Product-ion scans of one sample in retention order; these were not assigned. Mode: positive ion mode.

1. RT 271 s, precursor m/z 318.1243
{"mz_array": [318.1228, 182.0831, 146.0646, 183.1163, 99.9716, 155.9968, 257.0045, 155.1132, 308.2349, 265.0816],
 "intensity_array": [100, 24, 16, 15, 15, 15, 15, 15, 15, 14]}

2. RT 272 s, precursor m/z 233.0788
{"mz_array": [233.0778, 215.1281, 220.1208, 154.9918, 214.9139, 155.9819, 194.9400, 143.0818, 182.9971, 215.0890],
 "intensity_array": [100, 20, 12, 12, 12, 11, 11, 11, 11, 11]}

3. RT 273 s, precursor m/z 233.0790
{"mz_array": [233.0792, 158.9338, 96.9934, 105.0715, 131.0025, 204.0897, 142.0150, 118.0657, 95.0841, 172.1229],
 "intensity_array": [100, 11, 10, 10, 10, 10, 10, 9, 9, 9]}

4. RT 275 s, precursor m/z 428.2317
{"mz_array": [428.2294, 383.0734, 425.7077, 362.1803, 158.9639, 175.0912, 400.8461, 384.0829, 426.2265, 176.0617],
 "intensity_array": [100, 8, 8, 8, 7, 7, 7, 7, 7, 7]}

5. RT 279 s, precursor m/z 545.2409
{"mz_array": [545.2386, 494.7722, 494.2711, 495.2743, 542.2344, 407.6964, 502.2538, 410.0103, 480.7502, 339.1261],
 "intensity_array": [100, 21, 14, 13, 11, 10, 9, 9, 8, 8]}

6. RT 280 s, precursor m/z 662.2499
{"mz_array": [662.2429, 659.9792, 611.2729, 659.2230, 641.5034, 307.1528, 483.5164, 554.2130, 585.5424, 580.5687],
 "intensity_array": [100, 34, 32, 28, 22, 17, 17, 16, 14, 14]}

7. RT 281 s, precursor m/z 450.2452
{"mz_array": [450.2397, 154.1572, 447.0258, 166.0980, 139.0493, 241.9988, 447.7793, 343.3796, 439.2503, 312.9558],
 "intensity_array": [100, 9, 7, 7, 7, 7, 6, 6, 6, 6]}

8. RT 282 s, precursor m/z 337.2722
{"mz_array": [337.2703, 313.1056, 145.0189, 211.1464, 199.0291, 286.9388, 130.0656, 261.1141, 137.0617, 185.0948],
 "intensity_array": [100, 53, 42, 39, 37, 37, 36, 35, 34, 34]}

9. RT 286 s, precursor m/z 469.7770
{"mz_array": [188.0977, 461.7547, 241.0555, 245.0112, 259.0313, 364.1105, 172.0575, 238.0768, 384.4338, 161.0710],
 "intensity_array": [100, 92, 89, 89, 89, 88, 82, 77, 77, 75]}

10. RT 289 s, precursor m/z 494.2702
{"mz_array": [494.2668, 483.7812, 188.1047, 459.2050, 491.2541, 492.7631, 427.1717, 196.9095, 253.0984, 381.6837],
 "intensity_array": [100, 7, 7, 6, 6, 6, 5, 5, 5, 5]}

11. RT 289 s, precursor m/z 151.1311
{"mz_array": [135.1041, 134.0959, 151.1301, 136.1078, 120.0813, 132.0002, 134.0703, 107.0719, 132.0844, 105.0714],
 "intensity_array": [100, 32, 26, 19, 10, 7, 7, 7, 7, 7]}

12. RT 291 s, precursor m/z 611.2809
{"mz_array": [611.2757, 560.3090, 608.2628, 560.8128, 608.7709, 609.2701, 380.4055, 407.4470, 531.6856, 608.0267],
 "intensity_array": [100, 34, 23, 13, 13, 13, 9, 9, 9, 9]}

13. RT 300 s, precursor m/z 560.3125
{"mz_array": [560.3052, 430.1451, 140.1440, 432.1429, 558.2764, 407.1633, 409.1556, 558.3315, 557.3085, 141.1434],
 "intensity_array": [100, 23, 18, 13, 13, 12, 11, 10, 10, 10]}

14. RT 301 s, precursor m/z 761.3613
{"mz_array": [761.3534, 432.8752, 295.1996, 421.2323, 438.3622, 717.3696, 447.9773, 583.1703, 619.0741, 131.0731],
 "intensity_array": [100, 19, 17, 17, 16, 15, 14, 14, 14, 14]}

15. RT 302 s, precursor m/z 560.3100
{"mz_array": [560.3036, 390.8971, 392.8964, 243.9158, 408.9099, 394.8933, 396.8992, 241.9227, 287.8761, 430.1478],
 "intensity_array": [100, 80, 55, 45, 39, 33, 31, 29, 26, 25]}

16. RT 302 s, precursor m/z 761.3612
{"mz_array": [761.3585, 322.0015, 400.4473, 289.0464, 631.8954, 636.2955, 508.4363, 320.9881, 591.8677, 322.2122],
 "intensity_array": [100, 12, 12, 11, 10, 10, 10, 10, 9, 9]}

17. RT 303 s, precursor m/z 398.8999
{"mz_array": [247.9268, 396.9038, 398.8994, 249.9229, 167.9893, 257.9200, 259.9152, 115.9593, 197.9133, 331.9987],
 "intensity_array": [100, 57, 36, 27, 25, 24, 17, 17, 14, 14]}

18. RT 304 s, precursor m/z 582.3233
{"mz_array": [582.3213, 580.3480, 536.4002, 311.0190, 196.0754, 369.4543, 368.0440, 577.0256, 169.0867, 221.0697],
 "intensity_array": [100, 15, 10, 10, 9, 9, 9, 8, 8, 8]}

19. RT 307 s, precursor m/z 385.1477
{"mz_array": [385.1463, 299.1037, 195.0627, 213.0668, 361.0272, 308.9972, 169.0919, 216.9993, 383.2291, 242.0511],
 "intensity_array": [100, 14, 13, 13, 11, 11, 10, 10, 10, 9]}

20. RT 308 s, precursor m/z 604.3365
{"mz_array": [604.3328, 602.3608, 177.1063, 601.8663, 303.9905, 531.2319, 581.5762, 582.2243, 403.2003, 581.0916],
 "intensity_array": [100, 25, 22, 17, 14, 14, 14, 14, 13, 12]}

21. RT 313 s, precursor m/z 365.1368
{"mz_array": [365.1327, 162.0550, 317.1064, 211.0626, 171.0565, 207.0056, 281.2199, 346.0918, 295.2065, 137.0548],
 "intensity_array": [100, 17, 15, 14, 13, 13, 13, 13, 13, 12]}

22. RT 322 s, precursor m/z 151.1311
{"mz_array": [135.1037, 134.0963, 151.1310, 136.1082, 120.0803, 134.1256, 128.0135, 118.0612, 121.0850, 149.1000],
 "intensity_array": [100, 39, 30, 21, 11, 8, 6, 5, 5, 5]}

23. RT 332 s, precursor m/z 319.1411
{"mz_array": [319.1399, 108.0548, 163.0604, 277.1328, 130.9979, 180.9433, 148.0519, 274.0795, 146.0385, 231.1179],
 "intensity_array": [100, 19, 19, 19, 14, 12, 11, 11, 11, 11]}

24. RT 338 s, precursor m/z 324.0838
{"mz_array": [157.0963, 237.0126, 114.0520, 258.0552, 238.0153, 239.0080, 131.0001, 279.1045, 233.0703, 161.0734],
 "intensity_array": [100, 19, 16, 16, 13, 11, 10, 10, 10, 10]}

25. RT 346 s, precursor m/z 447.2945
{"mz_array": [447.2897, 290.7848, 308.9377, 366.9337, 375.0525, 355.1322, 381.1669, 389.2434, 399.9936, 247.0934],
 "intensity_array": [100, 19, 13, 13, 13, 12, 12, 12, 12, 11]}

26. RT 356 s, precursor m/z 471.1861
{"mz_array": [471.1791, 281.0961, 299.1076, 343.4165, 392.9716, 155.0711, 273.9914, 183.0509, 179.0289, 299.8959],
 "intensity_array": [100, 17, 15, 14, 14, 13, 13, 13, 12, 11]}

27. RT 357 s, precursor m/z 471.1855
{"mz_array": [385.1500, 394.9270, 328.9599, 450.2128, 280.9431, 385.4491, 231.0635, 426.3221, 269.1409, 320.9384],
 "intensity_array": [100, 100, 99, 96, 90, 89, 88, 88, 84, 84]}

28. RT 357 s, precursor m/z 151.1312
{"mz_array": [135.1040, 151.1297, 134.0959, 136.1062, 120.0804, 121.0905, 148.1102, 104.0113, 108.0841, 115.0532],
 "intensity_array": [100, 40, 31, 27, 17, 6, 5, 5, 5, 5]}

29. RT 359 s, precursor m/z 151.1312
{"mz_array": [135.1041, 134.0954, 151.1303, 120.0781, 136.1080, 148.1109, 118.0656, 107.0864, 106.9917, 121.0227],
 "intensity_array": [100, 26, 23, 17, 13, 8, 6, 5, 4, 4]}

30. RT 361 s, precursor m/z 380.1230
{"mz_array": [380.1198, 367.0253, 314.2035, 311.9568, 198.0114, 176.9977, 369.0018, 296.9977, 339.0088, 195.9974],
 "intensity_array": [100, 22, 21, 19, 17, 17, 16, 16, 15, 15]}

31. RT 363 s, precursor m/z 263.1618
{"mz_array": [263.1633, 261.1340, 188.1126, 199.0827, 236.0178, 192.9778, 136.0478, 174.0263, 156.9978, 207.1030],
 "intensity_array": [100, 50, 21, 21, 21, 20, 19, 19, 18, 18]}

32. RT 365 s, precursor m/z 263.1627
{"mz_array": [263.1619, 214.2143, 134.9405, 174.9858, 149.0514, 219.0975, 222.9379, 182.8948, 213.0914, 222.0236],
 "intensity_array": [100, 40, 25, 22, 22, 19, 19, 18, 18, 18]}

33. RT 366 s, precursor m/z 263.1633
{"mz_array": [263.1600, 261.1368, 212.0817, 184.1242, 188.9160, 218.1000, 138.9649, 240.0740, 113.0257, 124.0185],
 "intensity_array": [100, 12, 10, 9, 9, 9, 9, 9, 8, 8]}

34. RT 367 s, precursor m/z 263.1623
{"mz_array": [263.1615, 98.9752, 162.0349, 224.1401, 252.9371, 246.0498, 191.0199, 159.0392, 223.0450, 237.1045],
 "intensity_array": [100, 17, 14, 13, 13, 12, 11, 11, 11, 10]}

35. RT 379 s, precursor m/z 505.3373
{"mz_array": [505.3309, 387.4600, 133.0881, 210.1183, 273.1718, 115.0767, 180.9567, 327.1143, 139.9991, 168.0712],
 "intensity_array": [100, 14, 14, 14, 12, 11, 11, 11, 11, 11]}

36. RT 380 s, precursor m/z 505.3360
{"mz_array": [505.3322, 490.1558, 316.8301, 199.1163, 430.1263, 285.9118, 254.1349, 292.9507, 396.1619, 250.1909],
 "intensity_array": [100, 17, 16, 15, 15, 15, 14, 14, 13, 13]}

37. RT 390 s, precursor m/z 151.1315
{"mz_array": [135.1035, 134.0965, 151.1314, 136.1078, 120.0793, 107.0740, 118.0655, 70.0123, 148.1102, 108.0813],
 "intensity_array": [100, 51, 22, 17, 12, 5, 5, 5, 4, 4]}

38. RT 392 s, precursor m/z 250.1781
{"mz_array": [250.1761, 220.9515, 142.0814, 177.0719, 154.9894, 216.1090, 186.0547, 208.9574, 113.9650, 180.0130],
 "intensity_array": [100, 13, 11, 11, 11, 10, 10, 10, 9, 9]}

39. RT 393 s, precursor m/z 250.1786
{"mz_array": [250.1777, 164.1418, 149.0150, 175.9561, 158.0119, 231.0968, 241.1205, 189.0473, 195.0485, 229.0411],
 "intensity_array": [100, 14, 12, 12, 11, 11, 11, 11, 11, 10]}

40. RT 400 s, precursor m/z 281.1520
{"mz_array": [281.1512, 202.1751, 221.0047, 185.0950, 215.0600, 167.9887, 146.0178, 177.9841, 136.0061, 105.0633],
 "intensity_array": [100, 18, 16, 15, 15, 14, 14, 14, 13, 13]}

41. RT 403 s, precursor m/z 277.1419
{"mz_array": [277.1415, 201.0504, 265.0818, 169.9657, 211.9977, 108.9646, 252.1370, 175.1071, 229.2007, 171.1374],
 "intensity_array": [100, 31, 18, 15, 14, 14, 14, 13, 13, 13]}

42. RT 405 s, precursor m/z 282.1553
{"mz_array": [157.1026, 188.9680, 168.1177, 128.9853, 253.1112, 235.1442, 184.9488, 205.1943, 193.0967, 240.9660],
 "intensity_array": [100, 93, 90, 82, 82, 79, 78, 78, 76, 76]}

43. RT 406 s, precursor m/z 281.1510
{"mz_array": [281.1495, 244.9771, 260.1056, 263.1347, 131.0043, 173.0563, 232.9338, 197.9135, 219.0121, 279.1261],
 "intensity_array": [100, 10, 9, 9, 8, 8, 8, 8, 8, 8]}

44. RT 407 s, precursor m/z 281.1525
{"mz_array": [281.1506, 238.0984, 169.9678, 217.1664, 103.0535, 109.0996, 268.0418, 219.1035, 234.1108, 254.0271],
 "intensity_array": [100, 15, 14, 13, 12, 12, 12, 11, 11, 10]}

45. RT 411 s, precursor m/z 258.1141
{"mz_array": [258.1124, 194.1138, 150.0877, 128.9860, 179.1287, 95.0860, 137.0819, 239.0944, 243.0949, 151.0961],
 "intensity_array": [100, 43, 39, 29, 29, 25, 25, 22, 20, 19]}

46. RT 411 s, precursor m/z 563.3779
{"mz_array": [563.3730, 295.0699, 489.1606, 361.2492, 355.0011, 469.4805, 504.6519, 549.5612, 438.4626, 510.7820],
 "intensity_array": [100, 14, 13, 12, 11, 11, 11, 10, 10, 10]}

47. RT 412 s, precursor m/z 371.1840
{"mz_array": [313.9414, 247.9315, 349.0170, 347.1443, 243.0248, 291.2229, 307.9940, 338.9979, 148.1029, 174.9648],
 "intensity_array": [100, 85, 83, 77, 71, 70, 69, 68, 65, 65]}

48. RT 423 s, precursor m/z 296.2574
{"mz_array": [296.2539, 277.2122, 163.1565, 203.9731, 278.1845, 151.0065, 269.0822, 167.1514, 101.0071, 224.0328],
 "intensity_array": [100, 12, 9, 9, 9, 8, 8, 8, 8, 8]}

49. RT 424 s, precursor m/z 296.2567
{"mz_array": [296.2542, 149.0952, 181.0184, 125.1336, 121.1015, 248.0925, 267.1953, 247.2425, 270.9593, 256.9696],
 "intensity_array": [100, 11, 10, 10, 9, 9, 9, 9, 9, 9]}

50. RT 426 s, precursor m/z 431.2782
{"mz_array": [431.2767, 349.7076, 389.1936, 242.0795, 172.0602, 176.1277, 417.0848, 255.2021, 287.2055, 339.1849],
 "intensity_array": [100, 6, 6, 6, 6, 5, 5, 5, 5, 5]}

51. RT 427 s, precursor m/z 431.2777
{"mz_array": [431.2755, 306.9577, 417.3004, 254.2048, 118.0678, 418.0854, 267.0922, 346.1477, 224.1252, 303.1203],
 "intensity_array": [100, 15, 14, 13, 12, 11, 11, 11, 10, 10]}

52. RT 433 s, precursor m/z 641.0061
{"mz_array": [251.8053, 393.1967, 562.0084, 416.2520, 613.9503, 471.1846, 446.0211, 565.3916, 598.9437, 496.5656],
 "intensity_array": [100, 86, 86, 85, 85, 83, 82, 82, 82, 81]}

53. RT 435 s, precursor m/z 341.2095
{"mz_array": [341.2050, 261.0115, 117.0698, 258.9373, 225.0915, 300.2339, 274.1661, 265.0007, 161.0130, 150.0883],
 "intensity_array": [100, 17, 16, 16, 15, 14, 14, 13, 13, 12]}

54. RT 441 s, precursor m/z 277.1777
{"mz_array": [277.1782, 212.9420, 99.9777, 236.0760, 263.0703, 133.0997, 146.9741, 121.1037, 256.0581, 211.9775],
 "intensity_array": [100, 15, 13, 13, 12, 12, 12, 11, 11, 11]}

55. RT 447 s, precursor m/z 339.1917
{"mz_array": [339.1928, 337.1100, 337.2702, 337.2348, 131.0025, 177.1196, 145.1005, 179.9489, 278.1680, 315.1497],
 "intensity_array": [100, 56, 30, 26, 20, 18, 16, 15, 15, 15]}

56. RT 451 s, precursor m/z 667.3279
{"mz_array": [292.1068, 264.1122, 622.0327, 167.0578, 293.1089, 337.2816, 129.0961, 604.9448, 224.1103, 492.1055],
 "intensity_array": [100, 55, 17, 17, 16, 15, 14, 14, 13, 13]}

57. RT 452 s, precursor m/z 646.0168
{"mz_array": [644.0108, 646.0208, 315.1887, 387.0137, 643.2347, 269.1737, 418.4801, 416.2480, 607.0023, 186.0629],
 "intensity_array": [100, 12, 4, 4, 4, 4, 4, 4, 4, 4]}

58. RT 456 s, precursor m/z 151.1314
{"mz_array": [135.1040, 134.0958, 151.1303, 136.1078, 120.0813, 119.0730, 106.0653, 132.0063, 107.0741, 148.1103],
 "intensity_array": [100, 54, 26, 24, 15, 6, 6, 5, 4, 4]}

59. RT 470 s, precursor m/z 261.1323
{"mz_array": [222.1852, 152.0650, 250.1005, 215.1478, 237.0312, 220.1360, 177.0933, 175.0388, 201.1042, 209.1245],
 "intensity_array": [100, 81, 77, 66, 66, 64, 62, 61, 61, 60]}

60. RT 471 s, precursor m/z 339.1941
{"mz_array": [339.1901, 337.1042, 337.2358, 266.1361, 321.3132, 260.9989, 337.2721, 205.0890, 258.9516, 273.9522],
 "intensity_array": [100, 32, 32, 21, 17, 17, 16, 15, 15, 15]}

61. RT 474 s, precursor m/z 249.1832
{"mz_array": [249.1824, 227.9553, 247.1752, 151.0580, 169.0999, 232.9238, 165.0915, 181.0454, 220.0268, 172.0892],
 "intensity_array": [100, 15, 12, 11, 10, 10, 9, 9, 9, 9]}

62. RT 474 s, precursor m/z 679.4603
{"mz_array": [679.4600, 440.2402, 621.5339, 365.1418, 557.2164, 324.8870, 345.0492, 322.1986, 313.3192, 625.1611],
 "intensity_array": [100, 13, 12, 12, 11, 10, 10, 10, 10, 10]}

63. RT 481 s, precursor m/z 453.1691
{"mz_array": [453.1645, 280.0265, 412.2340, 219.0888, 410.9097, 411.0832, 150.0323, 419.4865, 368.8809, 434.8240],
 "intensity_array": [100, 9, 9, 8, 7, 7, 7, 7, 7, 7]}

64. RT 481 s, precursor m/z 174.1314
{"mz_array": [174.1305, 133.0056, 156.0741, 132.0068, 149.0588, 118.0678, 155.1381, 130.9661, 172.1256, 119.0668],
 "intensity_array": [100, 20, 15, 14, 11, 11, 11, 10, 10, 10]}

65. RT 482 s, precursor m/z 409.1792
{"mz_array": [409.1743, 254.0668, 212.0148, 256.0598, 214.0132, 236.0480, 194.0057, 222.0103, 238.0501, 136.9175],
 "intensity_array": [100, 59, 44, 41, 33, 28, 22, 19, 18, 17]}

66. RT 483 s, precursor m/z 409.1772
{"mz_array": [409.1756, 212.0152, 256.0603, 254.0603, 169.9697, 214.0157, 238.0474, 194.0054, 179.9679, 171.9656],
 "intensity_array": [100, 45, 27, 24, 22, 19, 19, 17, 14, 13]}

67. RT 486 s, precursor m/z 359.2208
{"mz_array": [359.2188, 357.1984, 283.1017, 211.9081, 274.1006, 231.9844, 270.1609, 293.9432, 281.0919, 347.7160],
 "intensity_array": [100, 14, 6, 3, 3, 3, 3, 3, 3, 2]}

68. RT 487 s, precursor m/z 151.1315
{"mz_array": [135.1038, 134.0963, 120.0807, 151.1314, 136.1073, 122.0935, 121.0881, 133.0860, 109.1039, 107.0712],
 "intensity_array": [100, 23, 21, 20, 19, 5, 5, 5, 3, 3]}

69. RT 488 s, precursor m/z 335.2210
{"mz_array": [335.2188, 231.1758, 269.9942, 185.1320, 233.2046, 301.2165, 162.0908, 286.1647, 319.2192, 305.1372],
 "intensity_array": [100, 13, 13, 12, 11, 11, 11, 11, 10, 10]}

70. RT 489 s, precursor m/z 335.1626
{"mz_array": [335.1606, 299.2024, 325.6911, 190.0587, 313.1114, 163.0805, 276.1374, 254.1607, 244.9183, 295.1353],
 "intensity_array": [100, 12, 9, 9, 8, 8, 8, 7, 7, 7]}

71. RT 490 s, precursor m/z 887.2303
{"mz_array": [266.2079, 644.0040, 267.2113, 544.3259, 335.1655, 373.9133, 370.3429, 578.8256, 268.2132, 447.9446],
 "intensity_array": [100, 47, 30, 21, 17, 15, 15, 13, 13, 13]}

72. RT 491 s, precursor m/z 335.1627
{"mz_array": [335.1614, 105.0696, 187.1124, 221.8816, 200.1176, 157.1102, 123.0786, 271.2480, 187.1478, 257.0497],
 "intensity_array": [100, 28, 18, 14, 13, 13, 11, 11, 11, 11]}

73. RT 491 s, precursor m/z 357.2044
{"mz_array": [357.2032, 355.1777, 185.0735, 226.9558, 231.1848, 334.3097, 298.0623, 355.2228, 240.0650, 248.0176],
 "intensity_array": [100, 11, 10, 9, 9, 9, 8, 8, 8, 8]}

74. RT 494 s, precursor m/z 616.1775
{"mz_array": [616.1737, 557.1623, 365.1320, 558.1647, 498.1591, 559.1819, 274.0989, 483.1697, 515.9590, 260.2953],
 "intensity_array": [100, 47, 16, 15, 15, 14, 8, 8, 7, 7]}

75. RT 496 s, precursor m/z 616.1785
{"mz_array": [616.1757, 557.1635, 558.1635, 614.1779, 559.1696, 365.1349, 556.1805, 426.3365, 211.1409, 512.1505],
 "intensity_array": [100, 59, 19, 14, 10, 7, 6, 5, 4, 4]}

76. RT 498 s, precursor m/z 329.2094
{"mz_array": [329.2058, 327.2285, 286.1343, 233.1559, 277.0740, 123.1205, 267.0655, 123.0807, 272.2519, 168.0611],
 "intensity_array": [100, 22, 18, 15, 14, 14, 14, 13, 13, 13]}

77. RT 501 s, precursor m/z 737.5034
{"mz_array": [737.5020, 644.0087, 471.2249, 451.9000, 397.9352, 421.9361, 695.0446, 337.1103, 348.8972, 626.7645],
 "intensity_array": [100, 20, 16, 14, 12, 12, 12, 11, 11, 11]}

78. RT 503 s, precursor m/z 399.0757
{"mz_array": [399.0732, 149.0594, 160.9920, 197.0129, 179.0058, 337.1024, 371.0793, 161.9920, 215.0250, 146.0011],
 "intensity_array": [100, 36, 32, 32, 26, 24, 18, 16, 15, 14]}

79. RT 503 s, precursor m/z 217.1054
{"mz_array": [160.9901, 105.0334, 179.0013, 215.0226, 217.1023, 197.0115, 195.0481, 147.9804, 180.0049, 198.0116],
 "intensity_array": [100, 77, 57, 36, 34, 34, 32, 17, 16, 15]}

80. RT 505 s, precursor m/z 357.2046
{"mz_array": [357.2004, 355.1898, 149.0586, 184.0650, 100.9911, 322.2770, 215.0251, 274.1432, 149.1390, 186.9790],
 "intensity_array": [100, 23, 18, 14, 13, 12, 12, 12, 11, 11]}

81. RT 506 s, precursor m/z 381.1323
{"mz_array": [381.1322, 379.1780, 341.2062, 367.0846, 267.9279, 361.6656, 285.0243, 363.1849, 313.2097, 301.2143],
 "intensity_array": [100, 11, 8, 8, 8, 8, 7, 7, 7, 7]}

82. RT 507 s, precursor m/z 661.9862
{"mz_array": [659.9816, 618.1785, 616.0235, 350.1806, 377.2144, 623.0377, 288.0461, 280.1533, 341.1989, 344.2288],
 "intensity_array": [100, 26, 23, 23, 23, 22, 22, 21, 20, 20]}

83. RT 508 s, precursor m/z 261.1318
{"mz_array": [261.1311, 210.0464, 101.9452, 203.1385, 175.0756, 145.0887, 149.0953, 179.0984, 214.0370, 103.0556],
 "intensity_array": [100, 15, 12, 12, 11, 11, 11, 11, 10, 10]}

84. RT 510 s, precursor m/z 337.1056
{"mz_array": [337.1029, 335.2165, 229.1649, 229.1085, 335.2529, 294.1344, 153.0680, 280.0968, 247.1283, 255.0689],
 "intensity_array": [100, 13, 10, 9, 9, 8, 7, 7, 7, 6]}

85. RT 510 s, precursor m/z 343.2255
{"mz_array": [343.2222, 341.2076, 163.0754, 211.9574, 168.9240, 256.0647, 308.9277, 209.8043, 277.9493, 216.0976],
 "intensity_array": [100, 22, 11, 7, 6, 6, 6, 6, 5, 5]}

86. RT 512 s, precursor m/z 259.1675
{"mz_array": [259.1653, 105.0369, 147.1142, 229.1196, 143.0716, 241.1547, 173.1290, 201.1239, 233.1923, 235.9599],
 "intensity_array": [100, 14, 13, 13, 12, 12, 11, 11, 11, 11]}

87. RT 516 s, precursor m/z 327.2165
{"mz_array": [327.2142, 325.1740, 247.9893, 195.9252, 279.1715, 221.1499, 251.1806, 259.1342, 244.1805, 169.1024],
 "intensity_array": [100, 18, 15, 14, 14, 13, 13, 13, 13, 12]}

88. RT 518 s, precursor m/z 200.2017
{"mz_array": [200.2011, 158.9639, 138.0680, 173.0643, 177.0826, 110.9828, 116.1039, 156.0773, 187.0062, 143.0534],
 "intensity_array": [100, 23, 17, 16, 15, 15, 15, 14, 14, 13]}

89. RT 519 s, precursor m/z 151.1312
{"mz_array": [135.1036, 134.0958, 151.1316, 136.1072, 120.0806, 94.0796, 132.0035],
 "intensity_array": [100, 44, 25, 21, 12, 3, 3]}

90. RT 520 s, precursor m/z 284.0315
{"mz_array": [284.0318, 257.0159, 124.0207, 224.0380, 213.1642, 225.1304, 236.9575, 263.1477, 244.0373, 135.0793],
 "intensity_array": [100, 29, 28, 27, 18, 16, 14, 13, 13, 12]}

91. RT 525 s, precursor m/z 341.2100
{"mz_array": [341.2085, 339.1912, 326.3018, 303.2332, 323.2566, 213.0974, 151.0309, 217.0374, 220.9042, 105.0357],
 "intensity_array": [100, 40, 36, 19, 16, 16, 14, 14, 14, 13]}

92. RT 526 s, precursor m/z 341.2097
{"mz_array": [341.2068, 339.1943, 255.2340, 299.0868, 185.0950, 162.9177, 283.2980, 298.1376, 280.9666, 255.2021],
 "intensity_array": [100, 17, 16, 15, 13, 13, 13, 12, 12, 11]}

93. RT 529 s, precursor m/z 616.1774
{"mz_array": [616.1791, 557.1616, 614.1837, 558.1698, 555.1614, 408.2194, 121.1016, 520.3032, 163.0727, 274.1301],
 "intensity_array": [100, 84, 27, 25, 21, 17, 16, 16, 16, 15]}

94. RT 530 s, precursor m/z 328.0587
{"mz_array": [328.0549, 284.0293, 224.0415, 257.0243, 283.0521, 249.9928, 285.0258, 149.0078, 275.2681, 288.2387],
 "intensity_array": [100, 57, 31, 28, 18, 13, 12, 12, 11, 11]}

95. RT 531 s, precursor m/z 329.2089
{"mz_array": [329.2062, 257.0190, 224.0374, 285.0366, 289.1501, 286.0239, 165.1685, 287.1922, 233.0928, 101.9534],
 "intensity_array": [100, 33, 29, 26, 21, 20, 18, 16, 15, 14]}

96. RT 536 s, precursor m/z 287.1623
{"mz_array": [287.1610, 141.0680, 119.0896, 233.0881, 243.2081, 285.2159, 158.9339, 246.0875, 135.0817, 170.1055],
 "intensity_array": [100, 15, 14, 13, 13, 13, 12, 11, 10, 9]}

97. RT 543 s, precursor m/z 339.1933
{"mz_array": [339.1936, 337.1021, 337.2652, 297.1078, 159.1222, 246.2343, 246.9031, 201.0958, 213.0889, 337.2304],
 "intensity_array": [100, 34, 27, 17, 12, 12, 12, 11, 11, 11]}

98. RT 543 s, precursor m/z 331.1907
{"mz_array": [329.2080, 312.3255, 263.2383, 268.2964, 313.3368, 204.9893, 313.1819, 313.2663, 131.9771, 143.9762],
 "intensity_array": [100, 82, 62, 56, 52, 50, 44, 42, 41, 41]}

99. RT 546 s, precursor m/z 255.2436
{"mz_array": [255.2428, 130.1565, 221.1115, 149.1416, 199.9516, 127.1185, 228.9359, 131.1645, 156.1388, 216.0566],
 "intensity_array": [100, 35, 13, 10, 10, 10, 10, 9, 9, 9]}

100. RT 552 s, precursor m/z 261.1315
{"mz_array": [261.1309, 183.1833, 129.0692, 131.0027, 221.1589, 252.0900, 204.1440, 178.9974, 109.0998, 118.9172],
 "intensity_array": [100, 15, 13, 13, 11, 11, 11, 10, 10, 10]}

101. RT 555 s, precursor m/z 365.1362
{"mz_array": [365.1346, 303.0618, 305.1684, 208.1414, 260.9090, 196.1092, 287.9890, 323.0817, 283.9806, 341.9251],
 "intensity_array": [100, 13, 13, 12, 12, 12, 12, 12, 11, 11]}

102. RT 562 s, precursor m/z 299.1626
{"mz_array": [299.1603, 258.2808, 271.1268, 247.2440, 199.1194, 258.1581, 277.1469, 240.1452, 275.1494, 273.1853],
 "intensity_array": [100, 11, 10, 9, 7, 7, 7, 7, 7, 6]}

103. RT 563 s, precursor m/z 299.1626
{"mz_array": [299.1616, 258.2790, 281.1838, 105.0879, 151.1436, 289.1687, 240.2359, 176.0751, 297.1730, 105.0655],
 "intensity_array": [100, 23, 15, 13, 13, 12, 11, 11, 11, 10]}

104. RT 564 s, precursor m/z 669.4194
{"mz_array": [669.4168, 343.1773, 171.1037, 353.3198, 402.4658, 581.9513, 614.0840, 622.0306, 449.6772, 211.1960],
 "intensity_array": [100, 11, 11, 10, 10, 10, 10, 10, 10, 10]}

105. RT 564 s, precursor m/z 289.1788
{"mz_array": [289.1770, 185.0959, 270.1860, 171.1193, 145.0671, 253.0514, 226.0333, 147.9845, 215.8869, 107.0474],
 "intensity_array": [100, 15, 7, 7, 7, 7, 6, 6, 6, 6]}

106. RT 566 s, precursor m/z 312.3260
{"mz_array": [312.3239, 291.2285, 174.0764, 201.1720, 240.1514, 310.3100, 221.0523, 198.1097, 296.8987, 198.1546],
 "intensity_array": [100, 19, 11, 9, 9, 9, 9, 9, 9, 8]}

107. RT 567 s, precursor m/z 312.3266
{"mz_array": [312.3251, 174.1185, 291.2301, 122.0365, 179.0361, 240.1391, 169.1103, 310.1447, 261.1662, 310.1778],
 "intensity_array": [100, 15, 15, 15, 14, 14, 14, 13, 13, 12]}

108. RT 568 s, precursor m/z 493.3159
{"mz_array": [204.0843, 491.3260, 184.0759, 172.1231, 297.0290, 415.1976, 459.0397, 353.1404, 171.0621, 462.2732],
 "intensity_array": [100, 84, 66, 64, 55, 55, 53, 53, 48, 47]}

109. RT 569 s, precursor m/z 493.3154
{"mz_array": [493.3113, 295.1866, 491.3209, 268.0911, 216.1298, 189.0339, 196.1148, 384.1537, 173.0851, 381.9257],
 "intensity_array": [100, 19, 19, 16, 16, 15, 15, 15, 15, 15]}

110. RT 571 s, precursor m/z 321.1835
{"mz_array": [321.1822, 105.0676, 319.2249, 319.1668, 263.1351, 233.0526, 217.1961, 304.2393, 243.2020, 303.2350],
 "intensity_array": [100, 13, 12, 11, 11, 10, 10, 10, 9, 9]}

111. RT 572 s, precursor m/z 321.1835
{"mz_array": [321.1819, 303.2285, 319.2036, 151.0751, 248.1179, 271.1661, 233.1589, 212.9988, 143.0892, 216.1824],
 "intensity_array": [100, 28, 15, 14, 14, 14, 14, 14, 13, 13]}

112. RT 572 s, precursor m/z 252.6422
{"mz_array": [136.9315, 118.9207, 191.1776, 172.9522, 215.1740, 154.9427, 180.9650, 206.0399, 198.1069, 209.1015],
 "intensity_array": [100, 68, 27, 25, 20, 19, 14, 13, 12, 12]}

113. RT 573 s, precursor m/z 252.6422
{"mz_array": [136.9315, 154.9410, 118.9204, 209.0632, 172.9488, 190.9593, 218.0736, 164.0806, 230.1266, 172.1150],
 "intensity_array": [100, 42, 34, 32, 26, 23, 21, 17, 17, 17]}

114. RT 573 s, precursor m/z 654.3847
{"mz_array": [365.1329, 654.3793, 625.3658, 366.1344, 340.2155, 629.9987, 614.1770, 652.0288, 563.0562, 313.2006],
 "intensity_array": [100, 96, 35, 32, 21, 19, 19, 19, 18, 18]}

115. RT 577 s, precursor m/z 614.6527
{"mz_array": [614.6528, 612.6407, 581.3399, 595.3453, 144.0774, 581.0143, 580.6694, 365.1347, 596.0259, 566.3361],
 "intensity_array": [100, 47, 45, 34, 33, 32, 31, 30, 25, 22]}

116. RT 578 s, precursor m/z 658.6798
{"mz_array": [365.1356, 658.6750, 366.1401, 602.3052, 367.1415, 614.6370, 221.1382, 616.1765, 624.8201, 583.3304],
 "intensity_array": [100, 69, 21, 13, 13, 12, 11, 11, 11, 10]}

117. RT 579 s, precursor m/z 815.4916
{"mz_array": [184.0737, 815.4878, 771.9643, 813.6872, 771.4586, 773.4554, 772.4668, 185.0729, 778.3911, 812.6263],
 "intensity_array": [100, 54, 43, 39, 25, 22, 22, 17, 14, 13]}

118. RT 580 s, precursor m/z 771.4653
{"mz_array": [771.4611, 365.1333, 768.9855, 727.9323, 177.1144, 184.0679, 769.4832, 734.3878, 124.0809, 397.7607],
 "intensity_array": [100, 23, 17, 16, 9, 9, 9, 9, 7, 7]}

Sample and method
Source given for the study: mixed oral bacterial isolates
Instrument: maXis
Sample: material: biofilm extract
Data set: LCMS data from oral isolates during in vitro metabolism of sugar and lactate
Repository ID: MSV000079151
